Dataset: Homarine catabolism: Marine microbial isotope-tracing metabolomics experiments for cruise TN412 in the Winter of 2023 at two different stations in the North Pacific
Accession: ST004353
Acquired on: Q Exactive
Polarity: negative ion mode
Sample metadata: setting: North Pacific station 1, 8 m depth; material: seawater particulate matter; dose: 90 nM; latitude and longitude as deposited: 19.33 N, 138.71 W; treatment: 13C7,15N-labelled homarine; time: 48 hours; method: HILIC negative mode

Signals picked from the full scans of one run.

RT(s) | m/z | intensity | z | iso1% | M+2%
797 | 159.029 | 6.5e4 | - | - | -
797 | 78.958 | 4.8e4 | - | - | -
797 | 148.032 | 4.1e4 | - | - | -
797 | 212.876 | 3.4e4 | - | - | -
797 | 72.008 | 3.1e4 | - | - | -
797 | 168.049 | 3.0e4 | - | - | -
797 | 92.024 | 2.9e4 | - | - | -
797 | 138.941 | 2.6e4 | - | - | -
800 | 106.040 | 2.0e5 | - | - | -
800 | 157.012 | 3.9e4 | - | - | -
801 | 107.035 | 5.8e4 | - | - | -
801 | 235.121 | 4.0e4 | - | - | -
801 | 312.902 | 2.1e4 | - | - | -
801 | 92.049 | 1.3e5 | - | - | -
801 | 211.278 | 3.9e4 | - | - | -
802 | 96.969 | 1.9e5 | - | - | -
802 | 73.028 | 1.9e5 | - | - | -
802 | 61.027 | 6.8e4 | - | - | -
802 | 151.039 | 5.8e4 | - | - | -
803 | 165.019 | 1.2e5 | - | - | -
803 | 184.938 | 4.4e4 | - | - | -
803 | 206.046 | 4.3e4 | - | - | -
803 | 170.996 | 3.1e4 | - | - | -
803 | 114.935 | 3.1e4 | - | - | -
804 | 214.080 | 1.4e5 | - | - | -
804 | 323.029 | 6.3e4 | - | - | -
804 | 129.018 | 6.2e4 | - | - | -
804 | 212.018 | 4.9e4 | - | - | -
804 | 272.019 | 3.9e4 | - | - | -
804 | 80.974 | 3.8e4 | - | - | -
804 | 284.268 | 3.4e4 | - | - | -
805 | 178.934 | 3.0e4 | - | - | -
807 | 112.985 | 3.8e4 | - | - | -
808 | 194.939 | 3.0e4 | - | - | -
809 | 135.970 | 3.8e4 | - | - | -
810 | 143.070 | 3.2e4 | - | - | -
812 | 61.036 | 7.1e4 | - | - | -
813 | 124.028 | 2.4e4 | - | - | -
814 | 89.023 | 7.5e4 | - | - | -
814 | 167.997 | 5.3e4 | - | - | -
814 | 421.076 | 4.4e4 | - | - | -
814 | 154.995 | 4.2e4 | - | - | -
814 | 115.920 | 2.7e4 | - | - | -
815 | 145.013 | 1.2e5 | - | - | -
815 | 123.901 | 3.7e4 | - | - | -
816 | 101.023 | 1.1e5 | - | - | -
816 | 157.011 | 3.3e4 | - | - | -
816 | 101.980 | 2.6e4 | - | - | -
817 | 177.040 | 2.0e5 | - | - | -
817 | 159.029 | 5.7e4 | - | - | -
817 | 284.268 | 3.3e4 | - | - | -
817 | 254.919 | 2.9e4 | - | - | -
818 | 103.998 | 2.1e5 | - | - | -
818 | 106.040 | 2.1e5 | - | - | -
818 | 141.000 | 8.3e4 | - | - | -
818 | 61.027 | 7.4e4 | - | - | -
818 | 244.906 | 5.9e4 | - | - | -
818 | 312.012 | 3.8e4 | - | - | -
819 | 214.080 | 1.6e5 | - | - | -
819 | 157.123 | 1.3e5 | - | - | -
819 | 204.913 | 6.8e4 | - | - | -
819 | 138.940 | 2.8e4 | - | - | -
820 | 211.278 | 3.7e4 | - | - | -
820 | 161.045 | 2.5e4 | - | - | -
821 | 96.987 | 3.2e4 | - | - | -
822 | 226.944 | 2.4e4 | - | - | -
822 | 124.073 | 2.3e4 | - | - | -
823 | 61.001 | 2.3e5 | - | - | -
823 | 161.009 | 3.8e4 | - | - | -
824 | 339.905 | 3.0e4 | - | - | -
825 | 61.027 | 7.2e4 | - | - | -
825 | 231.049 | 5.5e4 | - | - | -
826 | 170.996 | 2.8e4 | - | - | -
827 | 61.017 | 8.7e4 | - | - | -
827 | 109.040 | 7.0e4 | - | - | -
827 | 196.935 | 3.8e4 | - | - | -
828 | 146.024 | 5.3e4 | - | - | -
828 | 350.870 | 2.6e4 | - | - | -
829 | 74.993 | 6.3e4 | - | - | -
829 | 212.017 | 4.3e4 | - | - | -
829 | 116.959 | 2.6e4 | - | - | -
831 | 61.017 | 8.5e4 | - | - | -
831 | 168.049 | 2.8e4 | - | - | -
832 | 95.975 | 3.9e4 | - | - | -
833 | 166.957 | 1.2e5 | - | - | -
833 | 148.112 | 4.2e4 | - | - | -
833 | 112.985 | 4.1e4 | - | - | -
833 | 339.904 | 3.8e4 | - | - | -
834 | 131.034 | 1.2e5 | - | - | -
834 | 197.006 | 3.2e4 | - | - | -
834 | 328.925 | 3.2e4 | - | - | -
835 | 201.038 | 5.3e4 | - | - | -
836 | 163.024 | 4.8e4 | - | - | -
837 | 61.027 | 7.6e4 | - | - | -
837 | 86.024 | 4.6e4 | - | - | -
837 | 241.031 | 3.4e4 | - | - | -
838 | 161.045 | 8.6e4 | - | - | -
840 | 250.947 | 3.7e4 | - | - | -
840 | 112.998 | 3.2e4 | - | - | -
841 | 96.969 | 1.6e5 | - | - | -
841 | 152.035 | 3.1e4 | - | - | -
842 | 213.074 | 1.8e5 | - | - | -
842 | 283.629 | 4.0e4 | - | - | -
842 | 172.970 | 2.3e4 | - | - | -
843 | 115.003 | 1.6e5 | - | - | -
843 | 94.992 | 1.6e5 | - | - | -
843 | 334.897 | 7.6e4 | - | - | -
843 | 74.993 | 5.8e4 | - | - | -
843 | 178.933 | 3.5e4 | - | - | -
843 | 87.019 | 2.7e4 | - | - | -
845 | 137.027 | 4.7e4 | - | - | -
845 | 132.056 | 3.7e4 | - | - | -
847 | 146.965 | 8.0e4 | - | - | -
847 | 61.027 | 4.5e4 | - | - | -
847 | 310.878 | 4.3e4 | - | - | -
847 | 147.029 | 2.9e4 | - | - | -
848 | 188.939 | 2.4e5 | - | - | -
848 | 71.013 | 6.0e4 | - | - | -
848 | 165.040 | 2.4e4 | - | - | -
849 | 61.027 | 7.1e4 | - | - | -
849 | 206.046 | 4.3e4 | - | - | -
850 | 283.629 | 4.1e4 | - | - | -
851 | 140.965 | 4.6e4 | - | - | -
852 | 181.014 | 4.9e4 | - | - | -
852 | 339.905 | 3.5e4 | - | - | -
852 | 118.941 | 3.3e4 | - | - | -
853 | 106.040 | 2.0e5 | - | - | -
853 | 151.039 | 5.3e4 | - | - | -
853 | 178.933 | 3.9e4 | - | - | -
855 | 222.915 | 1.8e5 | - | - | -
855 | 61.036 | 9.5e4 | - | - | -
855 | 434.843 | 2.9e4 | - | - | -
856 | 152.986 | 5.5e4 | - | - | -
856 | 196.935 | 4.1e4 | - | - | -
856 | 95.975 | 3.9e4 | - | - | -
856 | 167.057 | 3.5e4 | - | - | -
857 | 122.967 | 2.4e5 | - | - | -
857 | 117.018 | 4.5e4 | - | - | -
857 | 289.033 | 3.9e4 | - | - | -
858 | 214.080 | 1.6e5 | - | - | -
858 | 146.024 | 3.8e4 | - | - | -
859 | 206.046 | 3.6e4 | - | - | -
859 | 96.987 | 3.0e4 | - | - | -
860 | 394.851 | 7.1e4 | - | - | -
860 | 78.918 | 3.7e4 | - | - | -
860 | 207.050 | 3.3e4 | - | - | -
860 | 170.996 | 3.1e4 | - | - | -
861 | 129.091 | 1.1e5 | - | - | -
861 | 246.930 | 5.4e4 | - | - | -
861 | 400.868 | 4.7e4 | - | - | -
861 | 135.970 | 3.5e4 | - | - | -
861 | 101.980 | 3.5e4 | - | - | -
861 | 165.040 | 3.1e4 | - | - | -
861 | 350.870 | 2.9e4 | - | - | -
862 | 94.992 | 1.9e5 | - | - | -
862 | 262.908 | 1.2e5 | - | - | -
862 | 61.027 | 6.2e4 | - | - | -
862 | 114.933 | 4.6e4 | - | - | -
862 | 268.925 | 4.5e4 | - | - | -
863 | 168.050 | 2.9e4 | - | - | -
865 | 146.024 | 3.2e4 | - | - | -
866 | 157.011 | 4.4e4 | - | - | -
866 | 115.920 | 3.7e4 | - | - | -
867 | 124.073 | 2.7e4 | - | - | -
868 | 107.035 | 1.2e5 | - | - | -
868 | 109.040 | 9.8e4 | - | - | -
868 | 61.027 | 7.1e4 | - | - | -
868 | 112.984 | 3.8e4 | - | - | -
868 | 172.970 | 3.7e4 | - | - | -
868 | 114.019 | 2.4e4 | - | - | -
869 | 100.985 | 1.7e5 | - | - | -
870 | 143.070 | 4.1e4 | - | - | -
871 | 61.002 | 2.2e5 | - | - | -
871 | 78.918 | 3.1e4 | - | - | -
872 | 135.944 | 2.4e5 | - | - | -
872 | 294.904 | 1.5e5 | - | - | -
873 | 211.278 | 3.0e4 | - | - | -
875 | 118.008 | 3.1e4 | - | - | -
876 | 156.942 | 2.2e5 | - | - | -
876 | 132.056 | 5.4e4 | - | - | -
876 | 129.055 | 4.7e4 | - | - | -
877 | 226.943 | 3.4e4 | - | - | -
879 | 259.023 | 5.2e4 | - | - | -
879 | 124.074 | 2.2e4 | - | - | -
881 | 180.958 | 6.5e4 | - | - | -
881 | 87.019 | 3.1e4 | - | - | -
882 | 146.024 | 4.2e4 | - | - | -
882 | 172.970 | 3.2e4 | - | - | -
882 | 107.035 | 1.2e5 | - | - | -
882 | 95.024 | 3.6e4 | - | - | -
883 | 328.926 | 3.4e4 | - | - | -
884 | 83.024 | 1.1e5 | - | - | -
884 | 137.940 | 1.0e5 | - | - | -
884 | 91.029 | 7.4e4 | - | - | -
884 | 88.987 | 4.5e4 | - | - | -
886 | 149.008 | 1.3e5 | - | - | -
886 | 74.993 | 7.0e4 | - | - | -
886 | 310.878 | 4.7e4 | - | - | -
886 | 78.958 | 3.9e4 | - | - | -
886 | 196.935 | 3.7e4 | - | - | -
